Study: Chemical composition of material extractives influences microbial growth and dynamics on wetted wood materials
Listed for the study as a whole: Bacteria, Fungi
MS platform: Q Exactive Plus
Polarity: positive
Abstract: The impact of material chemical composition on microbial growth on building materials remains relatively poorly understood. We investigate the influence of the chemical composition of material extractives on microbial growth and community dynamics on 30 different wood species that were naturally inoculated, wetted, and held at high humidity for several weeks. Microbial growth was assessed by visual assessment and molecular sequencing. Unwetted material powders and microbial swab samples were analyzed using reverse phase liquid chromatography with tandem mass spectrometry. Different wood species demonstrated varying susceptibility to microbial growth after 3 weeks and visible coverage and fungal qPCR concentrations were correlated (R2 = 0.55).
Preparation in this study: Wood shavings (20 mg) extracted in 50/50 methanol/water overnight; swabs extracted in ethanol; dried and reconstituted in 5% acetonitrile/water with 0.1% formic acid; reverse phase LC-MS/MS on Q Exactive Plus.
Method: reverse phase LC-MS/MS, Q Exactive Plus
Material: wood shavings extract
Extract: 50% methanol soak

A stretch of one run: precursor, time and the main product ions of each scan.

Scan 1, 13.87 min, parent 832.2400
73.047,0.837;149.045,0.772;221.084,1.000;222.084,0.093;225.043,0.344;239.094,0.144;268.978,0.213;281.051,0.871;285.010,0.477;299.061,0.378;341.018,0.250;344.976,0.132;355.069,0.771;359.027,0.126

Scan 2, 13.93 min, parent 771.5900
75.026,0.080;134.840,0.014;149.045,0.557;163.061,0.024;167.055,0.055;221.085,0.075;225.043,0.022;286.220,0.091;304.231,0.023;328.266,0.136;360.238,1.000;361.239,0.130;423.831,0.019;440.458,0.018

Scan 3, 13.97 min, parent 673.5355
75.026,1.000;76.026,0.019;89.042,0.022;93.037,0.049;117.073,0.308;286.219,0.219;287.224,0.026;304.230,0.084;328.266,0.087

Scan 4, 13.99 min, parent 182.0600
50.999,0.040;79.930,0.046;113.964,0.108;132.055,0.047;139.952,0.049;182.058,1.000

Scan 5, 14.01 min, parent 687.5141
55.938,0.021;75.026,1.000;93.036,0.048;117.073,0.323;183.173,0.040;222.888,0.021;226.181,0.118;266.965,0.025;267.984,0.024;286.219,0.110;300.201,0.034;304.229,0.029;328.265,0.090;508.397,0.026

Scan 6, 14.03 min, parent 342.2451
70.877,0.023;75.026,1.000;89.041,0.039;93.036,0.044;117.073,0.196;129.961,0.033;226.180,0.062;246.082,0.033;301.141,0.322;302.145,0.040

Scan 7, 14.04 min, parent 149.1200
59.049,0.638;71.003,0.032;73.065,1.000;103.973,0.041;121.028,0.061;135.827,0.048

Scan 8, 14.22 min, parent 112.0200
54.936,0.126;67.054,0.124;79.996,0.192;88.004,1.000;89.002,0.749;100.956,0.226

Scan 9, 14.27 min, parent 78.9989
51.487,0.157;61.705,0.143;63.916,0.147;63.998,1.000;68.875,0.145

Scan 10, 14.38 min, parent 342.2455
75.026,1.000;84.960,0.061;105.033,0.087;117.073,0.138;137.050,0.055;137.060,0.348;163.076,0.126;227.765,0.054;235.064,0.128;261.042,0.080;279.053,0.305;301.141,0.546;311.081,0.055;331.270,0.061

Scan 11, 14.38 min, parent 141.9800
56.965,0.086;61.007,0.874;70.013,1.000;77.020,0.043;79.018,0.342;86.026,0.042;88.023,0.018;97.969,0.012;98.961,0.013;100.957,0.069;108.961,0.021;113.964,0.031;118.967,0.022;126.972,0.022

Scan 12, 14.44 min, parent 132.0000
72.937,0.113;75.026,0.084;78.999,0.383;79.997,0.206;83.997,0.060;88.004,0.459;89.002,0.248;95.012,0.054;98.961,0.084;113.964,0.299;114.966,0.069;115.964,1.000;117.959,0.469;129.980,0.049

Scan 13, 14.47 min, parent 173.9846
80.993,0.034;84.959,0.066;88.014,0.030;104.008,0.214;109.101,0.027;113.964,0.124;122.019,0.176;130.966,0.059;131.930,0.151;132.003,1.000;133.007,0.070;133.927,0.083;141.959,0.042;150.014,0.149

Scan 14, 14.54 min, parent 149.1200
59.049,0.599;73.012,0.045;73.065,1.000;82.017,0.118;87.028,0.203;91.023,0.063;96.033,0.424;104.008,0.071;105.039,0.264;113.963,0.055;121.028,0.162;122.019,0.065;132.003,0.178;145.017,0.168

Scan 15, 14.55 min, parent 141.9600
56.942,0.016;56.965,0.091;60.044,0.015;61.007,0.808;70.013,1.000;77.020,0.041;79.018,0.366;86.026,0.014;88.023,0.014;97.969,0.030;100.957,0.015;102.013,0.033;113.963,0.044

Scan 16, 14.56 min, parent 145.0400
62.929,0.151;63.004,0.032;72.009,0.041;82.065,0.033;84.960,0.053;100.076,0.216;103.955,1.000;104.009,0.263;104.959,0.019;121.966,0.317;122.019,0.258;131.962,0.059;135.982,0.033;136.035,0.033

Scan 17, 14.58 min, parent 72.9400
60.868,0.899;62.033,1.000

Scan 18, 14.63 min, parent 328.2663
75.026,1.000;93.037,0.090;98.984,0.281;117.073,0.141;137.060,0.051;172.862,0.049;190.872,0.269;208.883,0.229;218.867,0.397;236.878,0.214;246.862,0.728;264.872,0.274;286.218,0.131;304.230,0.057

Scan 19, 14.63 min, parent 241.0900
97.969,0.242;113.963,0.155;130.967,0.094;141.958,1.000;155.002,0.181;158.949,0.271;159.969,0.104;181.086,0.209;195.080,0.360;199.075,0.073;200.201,0.297;205.065,0.153;223.075,0.774;224.081,0.163

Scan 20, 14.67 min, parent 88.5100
50.055,0.127;61.028,0.755;70.065,1.000;72.044,0.273

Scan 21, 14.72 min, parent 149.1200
59.049,0.523;73.065,1.000;82.017,0.104;87.028,0.188;96.033,0.351;104.008,0.093;105.033,0.050;105.039,0.187;113.964,0.051;121.028,0.185;122.019,0.078;130.966,0.067;132.003,0.229;145.017,0.110

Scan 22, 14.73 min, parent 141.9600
56.942,0.036;56.965,0.122;60.044,0.026;61.007,0.892;67.935,0.024;70.013,1.000;72.937,0.024;77.020,0.071;79.018,0.452;88.023,0.032;97.969,0.075;100.957,0.025;102.013,0.078;113.964,0.151

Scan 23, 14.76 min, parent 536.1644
73.047,0.125;110.091,0.060;149.045,0.681;221.085,0.134;223.066,0.070;281.051,1.000;299.060,0.416;344.977,0.109

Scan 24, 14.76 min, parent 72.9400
54.649,0.825;55.055,1.000;55.987,0.867;64.668,0.813

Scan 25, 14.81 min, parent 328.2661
75.026,1.000;93.036,0.080;98.984,0.444;117.073,0.110;137.060,0.032;172.862,0.055;190.872,0.186;208.883,0.230;218.867,0.320;236.877,0.236;246.862,0.695;264.872,0.280;286.219,0.114;304.230,0.056

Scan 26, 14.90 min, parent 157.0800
56.965,0.193;72.937,0.122;74.938,0.130;78.997,0.163;97.991,0.026;106.992,0.168;111.080,0.049;111.968,0.074;113.963,0.186;114.966,0.083;115.964,0.438;116.963,0.027;126.955,0.044;157.083,1.000

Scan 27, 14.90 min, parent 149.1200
59.049,0.552;73.012,0.054;73.065,1.000;82.017,0.106;87.028,0.150;89.940,0.048;96.033,0.354;104.009,0.085;105.039,0.149;121.028,0.213;122.019,0.083;130.966,0.078;132.003,0.218;145.017,0.113

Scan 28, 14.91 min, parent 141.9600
56.942,0.025;56.965,0.090;60.044,0.018;61.007,0.805;70.013,1.000;77.020,0.020;79.018,0.322;86.026,0.023;95.085,0.020;97.969,0.025;100.956,0.022;102.013,0.067;108.961,0.030;113.964,0.110

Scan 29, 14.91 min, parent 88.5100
61.028,0.681;70.065,1.000;72.044,0.321;75.011,0.144

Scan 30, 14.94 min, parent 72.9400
51.833,1.000

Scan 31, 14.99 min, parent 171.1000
72.937,0.130;88.952,0.048;89.940,0.207;96.961,0.120;99.948,0.038;112.956,0.165;113.964,0.057;126.972,0.042;128.951,0.263;129.960,0.079;130.008,0.116;130.966,1.000;148.977,0.068;171.099,0.114

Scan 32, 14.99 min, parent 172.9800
71.929,0.034;72.937,0.039;89.940,0.142;96.961,0.033;104.009,0.166;112.956,0.113;113.964,0.100;122.019,0.137;128.951,0.034;130.966,0.509;131.930,0.159;132.003,1.000;148.977,0.035;150.014,0.159
